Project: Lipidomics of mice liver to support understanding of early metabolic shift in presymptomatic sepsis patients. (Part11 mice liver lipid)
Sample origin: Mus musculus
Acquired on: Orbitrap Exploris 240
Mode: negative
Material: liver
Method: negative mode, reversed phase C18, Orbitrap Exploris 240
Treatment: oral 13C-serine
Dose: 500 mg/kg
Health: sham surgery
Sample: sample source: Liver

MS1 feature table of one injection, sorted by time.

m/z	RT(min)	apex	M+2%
576.803	2.15	9.4e4	-
226.966	2.15	9.0e4	-
706.821	2.15	8.6e4	-
508.815	2.15	7.5e4	-
290.934	2.15	7.5e4	-
596.101	2.15	7.1e4	-
644.790	2.15	7.0e4	-
440.889	2.16	4.1e5	-
429.195	2.16	3.4e5	-
434.872	2.16	3.0e5	-
297.153	2.16	2.5e5	-
752.510	2.16	2.5e5	-
391.262	2.16	2.5e5	-
339.200	2.16	2.4e5	-
277.184	2.16	2.1e5	-
801.400	2.16	2.1e5	-
683.504	2.16	2.0e5	-
429.266	2.16	1.9e5	-
575.196	2.16	1.8e5	-
291.200	2.16	1.7e5	-
265.148	2.16	1.5e5	-
507.121	2.16	1.5e5	-
203.087	2.16	1.4e5	-
638.834	2.16	1.4e5	-
343.995	2.16	1.4e5	-
643.184	2.16	1.3e5	-
735.520	2.16	1.3e5	-
693.548	2.16	1.2e5	-
365.246	2.16	1.2e5	-
949.437	2.16	1.0e5	-
415.192	2.16	8.7e4	-
305.215	2.16	8.6e4	-
204.957	2.16	8.5e4	-
508.122	2.16	8.2e4	-
309.174	2.16	8.1e4	-
491.154	2.16	7.1e4	-
289.938	2.16	6.9e4	-
489.154	2.16	6.7e4	-
372.901	2.18	4.0e5	-
471.254	2.18	3.3e5	-
513.226	2.18	3.1e5	-
223.028	2.18	2.5e5	-
803.397	2.18	2.4e5	73
570.846	2.18	2.3e5	-
508.876	2.18	2.1e5	-
353.142	2.18	1.5e5	-
459.290	2.18	1.4e5	-
443.259	2.18	1.4e5	-
486.881	2.18	9.3e4	-
293.179	2.18	9.2e4	-
584.284	2.18	8.4e4	-
201.071	2.18	7.6e4	-
328.881	2.18	7.6e4	-
755.507	2.18	7.6e4	-
654.808	2.18	7.3e4	-
356.923	2.18	7.1e4	-
800.403	2.18	7.0e4	-
382.145	2.19	1.3e5	-
433.191	2.21	2.6e5	-
437.100	2.21	1.6e5	104
441.094	2.21	1.4e5	-
703.473	2.21	1.4e5	-
699.123	2.21	1.1e5	-
451.163	2.21	8.1e4	-
761.093	2.21	8.0e4	-
829.083	2.21	6.7e4	-
432.161	2.22	4.4e5	-
515.190	2.22	4.3e5	-
521.082	2.22	3.2e5	30
403.158	2.22	3.2e5	-
437.212	2.22	2.2e5	-
557.059	2.22	1.8e5	63
422.132	2.22	1.7e5	35
563.149	2.22	1.6e5	-
631.136	2.22	1.6e5	-
299.026	2.22	1.4e5	-
635.076	2.22	1.2e5	-
501.178	2.22	9.4e4	-
524.085	2.22	8.9e4	-
494.161	2.22	8.5e4	-
751.476	2.22	7.2e4	-
464.074	2.23	2.9e5	98
474.103	2.23	2.2e5	62
404.164	2.23	1.5e5	-
557.236	2.23	8.8e4	-
484.132	2.23	8.1e4	-
637.050	2.24	1.4e5	43
671.099	2.25	2.2e5	50
651.104	2.25	1.5e5	28
252.997	2.25	1.1e5	-
299.002	2.26	2.9e5	-
254.957	2.26	9.4e4	-
313.238	2.26	8.7e4	-
228.960	2.27	1.4e5	-
787.066	2.27	1.2e5	59
683.057	2.27	7.3e4	-
234.761	2.27	7.1e4	-
261.892	2.27	6.9e4	-
341.049	2.29	3.4e5	-
653.080	2.29	1.2e5	36
204.974	2.30	1.3e5	-
205.840	2.30	1.3e5	-
207.837	2.30	1.2e5	-
271.007	2.30	8.9e4	-
255.822	2.30	8.9e4	-
502.137	2.30	7.2e4	-
257.819	2.31	9.9e4	-
589.975	2.33	4.2e5	-
607.039	2.34	2.7e5	-
294.885	2.34	2.3e5	-
378.918	2.35	2.5e5	-
308.936	2.35	1.8e5	-
446.906	2.35	1.5e5	-
280.941	2.35	1.3e5	-
417.071	2.36	3.6e5	-
227.493	2.36	2.1e5	-
446.845	2.36	1.8e5	-
320.886	2.36	1.3e5	-
339.200	2.37	4.3e5	-
297.153	2.37	4.1e5	-
684.338	2.37	3.8e5	-
248.900	2.37	3.6e5	-
675.123	2.37	3.6e5	-
455.259	2.37	3.5e5	-
704.395	2.37	3.4e5	-
959.659	2.37	3.2e5	-
415.097	2.37	3.2e5	-
277.184	2.37	3.1e5	-
291.200	2.37	2.9e5	-
417.094	2.37	2.9e5	-
310.870	2.37	2.8e5	-
669.106	2.37	2.4e5	-
231.932	2.37	2.2e5	-
249.978	2.37	2.2e5	-
378.858	2.37	2.2e5	-
265.148	2.37	1.8e5	-
377.273	2.37	1.6e5	-
308.907	2.37	1.2e5	-
460.131	2.39	4.3e5	-
424.156	2.39	4.3e5	-
444.068	2.39	4.2e5	-
539.149	2.39	3.2e5	-
647.446	2.39	3.2e5	-
427.163	2.39	2.9e5	-
413.100	2.39	2.5e5	-
502.084	2.39	2.4e5	-
793.227	2.39	2.0e5	-
343.994	2.39	1.8e5	-
235.926	2.39	1.8e5	-
567.088	2.40	3.7e5	-
538.148	2.40	1.3e5	-
221.889	2.40	1.0e5	-
533.236	2.40	1.0e5	-
313.078	2.40	7.4e4	-
717.105	2.41	4.4e5	53
373.045	2.41	2.1e5	-
445.085	2.41	2.0e5	-
623.090	2.43	2.5e5	36
651.104	2.44	2.0e5	36
492.109	2.46	6.9e4	-
341.049	2.52	3.0e5	-
419.180	2.52	2.5e5	-
329.249	2.59	3.6e5	-
607.059	2.59	1.2e5	27
490.090	2.59	9.9e4	87
491.223	2.59	7.6e4	-
541.205	2.59	7.1e4	-
355.264	2.63	7.2e4	-
466.090	2.65	8.9e4	-
468.087	2.65	7.3e4	-
578.187	2.68	7.8e4	60
568.158	2.69	9.9e4	103
207.837	2.71	2.1e5	-
205.840	2.71	2.1e5	-
209.834	2.71	6.9e4	-
204.974	2.72	1.5e5	-
232.764	2.72	9.0e4	-
234.761	2.74	7.1e4	-
419.180	2.79	3.6e5	-
255.822	2.79	1.3e5	-
502.137	2.79	9.7e4	-
221.842	2.80	3.2e5	-
254.957	2.80	1.5e5	-
252.997	2.80	1.3e5	-
228.960	2.81	2.0e5	-
346.018	2.81	1.9e5	-
306.937	2.81	1.5e5	-
257.819	2.81	1.4e5	-
271.007	2.81	1.1e5	-
223.840	2.81	7.1e4	-
299.002	2.83	4.0e5	4
229.874	2.83	9.5e4	-
261.892	2.85	7.8e4	-
586.820	2.88	9.0e4	-
518.833	2.88	7.3e4	-
700.804	2.89	1.1e5	-
632.817	2.89	9.3e4	-
460.875	2.89	8.5e4	-
644.790	2.89	7.2e4	-
203.087	2.90	4.4e5	-
769.995	2.90	3.0e5	-
881.083	2.90	2.1e5	-
241.056	2.90	1.1e5	-
498.847	2.90	1.0e5	-
750.041	2.90	8.9e4	-
883.087	2.90	8.8e4	-
768.054	2.90	8.3e4	-
780.030	2.90	8.1e4	-
769.128	2.91	4.4e5	46
771.992	2.91	4.3e5	50
697.127	2.91	4.0e5	-
1308.202	2.91	3.9e5	-
1272.225	2.91	3.1e5	-
794.032	2.91	3.1e5	79
698.128	2.91	2.9e5	-
201.071	2.91	1.8e5	-
240.059	2.91	1.7e5	-
638.834	2.91	1.6e5	-
635.151	2.91	1.4e5	-
732.023	2.91	1.4e5	-
203.074	2.91	1.3e5	-
798.026	2.91	1.1e5	-
715.094	2.91	9.7e4	-
296.882	2.91	9.1e4	-
418.894	2.91	8.5e4	-
699.050	2.91	8.5e4	-
486.882	2.91	8.2e4	-
779.034	2.91	7.6e4	-
492.832	2.91	7.4e4	-
305.927	2.91	7.0e4	-
227.493	2.91	6.8e4	-
757.025	2.93	4.2e5	72
1273.225	2.93	4.1e5	84
699.124	2.93	3.8e5	30
387.097	2.93	3.6e5	-
738.102	2.93	3.2e5	58
741.135	2.93	2.7e5	53
570.846	2.93	2.2e5	-
681.156	2.93	1.9e5	-
682.156	2.93	1.5e5	-
804.059	2.93	1.4e5	-
783.038	2.93	1.3e5	-
742.052	2.93	1.3e5	-
768.133	2.93	1.2e5	-
769.050	2.93	1.2e5	-
709.077	2.93	1.1e5	-
564.830	2.93	9.8e4	-
224.028	2.93	9.7e4	-
672.149	2.93	9.6e4	-
706.821	2.93	8.9e4	-
554.869	2.93	8.6e4	-
717.091	2.93	8.6e4	-
680.157	2.93	8.5e4	-
740.138	2.93	8.5e4	-
576.802	2.93	7.6e4	-
767.053	2.94	1.3e5	-
761.022	2.94	1.2e5	-
430.860	2.94	1.0e5	-
225.026	2.94	9.1e4	-
767.154	2.94	8.8e4	-
739.174	2.94	7.4e4	-
781.034	2.94	7.0e4	-
489.829	2.95	7.3e4	-
252.997	2.96	9.3e4	-
255.822	2.97	8.4e4	-
494.104	2.97	8.1e4	-
935.356	2.98	1.2e5	-
543.222	2.98	7.3e4	-
518.143	2.99	1.5e5	-
331.264	2.99	1.1e5	-
520.140	2.99	1.1e5	45
505.172	2.99	1.0e5	-
523.252	3.00	7.9e4	-
486.160	3.00	7.7e4	-
457.298	3.00	7.2e4	-
541.257	3.00	7.1e4	-
492.194	3.01	3.9e5	34
445.275	3.01	3.0e5	-
393.277	3.01	2.2e5	-
502.223	3.01	2.0e5	-
713.094	3.01	1.2e5	-
517.276	3.01	1.1e5	-
395.274	3.01	9.5e4	-
305.216	3.01	8.8e4	-
781.081	3.01	8.5e4	-
421.226	3.02	3.8e5	-
610.390	3.02	3.4e5	-
426.103	3.02	3.3e5	63
255.233	3.02	3.3e5	-
389.212	3.02	3.1e5	-
677.424	3.02	3.0e5	-
627.442	3.02	2.4e5	-
651.123	3.02	2.0e5	-
583.136	3.02	1.8e5	-
476.085	3.02	1.7e5	72
440.155	3.02	1.5e5	-
391.097	3.02	1.4e5	-
703.476	3.02	1.3e5	-
231.932	3.02	1.3e5	-
887.659	3.02	1.1e5	-
446.161	3.02	1.1e5	-
442.150	3.02	1.1e5	-
515.149	3.02	1.0e5	-
291.200	3.02	9.8e4	-
417.118	3.02	9.4e4	-
837.676	3.02	9.2e4	-
719.111	3.02	9.2e4	-
389.099	3.02	9.2e4	-
431.259	3.02	9.1e4	-
745.227	3.02	8.7e4	102
308.936	3.02	8.5e4	-
280.941	3.02	8.5e4	-
923.328	3.02	8.2e4	-
393.094	3.02	8.1e4	-
414.118	3.02	7.3e4	-
913.711	3.02	7.2e4	-
645.103	3.02	7.1e4	-
229.921	3.02	7.0e4	-
749.223	3.02	6.7e4	56
384.161	3.03	4.5e5	-
420.068	3.03	1.9e5	-
397.138	3.03	1.4e5	-
400.156	3.03	1.2e5	-
219.892	3.03	9.2e4	-
289.938	3.03	8.4e4	-
436.132	3.03	8.2e4	-
461.214	3.03	8.2e4	-
636.337	3.03	6.7e4	-
509.236	3.06	7.7e4	-
725.122	3.08	2.7e5	51
341.049	3.08	1.4e5	-
204.974	3.08	9.8e4	-
299.002	3.09	2.9e5	-
252.997	3.09	9.7e4	-
257.819	3.09	8.5e4	-
595.101	3.11	1.9e5	-
297.047	3.11	1.1e5	-
635.453	3.12	7.7e4	-
772.454	3.13	2.8e5	-
859.459	3.13	2.8e5	78
857.462	3.13	2.4e5	-
570.211	3.13	1.9e5	-
745.122	3.13	1.8e5	42
603.228	3.13	1.6e5	-
446.846	3.13	1.6e5	-
632.181	3.13	1.4e5	-
790.585	3.13	1.4e5	-
487.322	3.13	1.3e5	-
762.425	3.13	1.3e5	-
671.215	3.13	1.2e5	-
534.182	3.13	1.1e5	-
593.173	3.13	1.0e5	-
440.223	3.13	1.0e5	-
639.402	3.13	9.9e4	-
494.190	3.13	9.7e4	-
424.911	3.13	9.4e4	-
700.168	3.13	9.3e4	-
513.187	3.13	8.9e4	-
638.198	3.13	8.2e4	-
508.282	3.13	7.7e4	-
789.445	3.13	7.6e4	-
455.318	3.13	7.5e4	-
212.929	3.13	7.4e4	-
441.226	3.13	7.0e4	-
856.464	3.13	6.8e4	-
310.931	3.14	4.4e5	-
277.184	3.14	4.3e5	-
677.138	3.14	4.0e5	-
843.490	3.14	4.0e5	32
291.200	3.14	3.9e5	-
609.152	3.14	3.8e5	-
443.223	3.14	3.7e5	-
265.148	3.14	3.4e5	-
378.918	3.14	3.4e5	-
541.165	3.14	3.1e5	-
739.566	3.14	2.7e5	-
841.489	3.14	2.7e5	-
807.577	3.14	2.5e5	-
293.179	3.14	2.5e5	-
203.087	3.14	2.3e5	-
305.215	3.14	2.3e5	-
840.488	3.14	2.2e5	-
1470.180	3.14	2.2e5	36
309.174	3.14	2.2e5	-
343.994	3.14	2.1e5	-
403.306	3.14	2.1e5	-
781.557	3.14	2.0e5	-
378.858	3.14	2.0e5	-
845.401	3.14	1.9e5	-
429.179	3.14	1.9e5	-
316.887	3.14	1.9e5	-
535.181	3.14	1.8e5	-
839.485	3.14	1.7e5	-
837.491	3.14	1.6e5	-
446.905	3.14	1.5e5	-
759.539	3.14	1.4e5	-
533.181	3.14	1.4e5	-
457.297	3.14	1.4e5	-
305.917	3.14	1.4e5	-
759.503	3.14	1.4e5	-
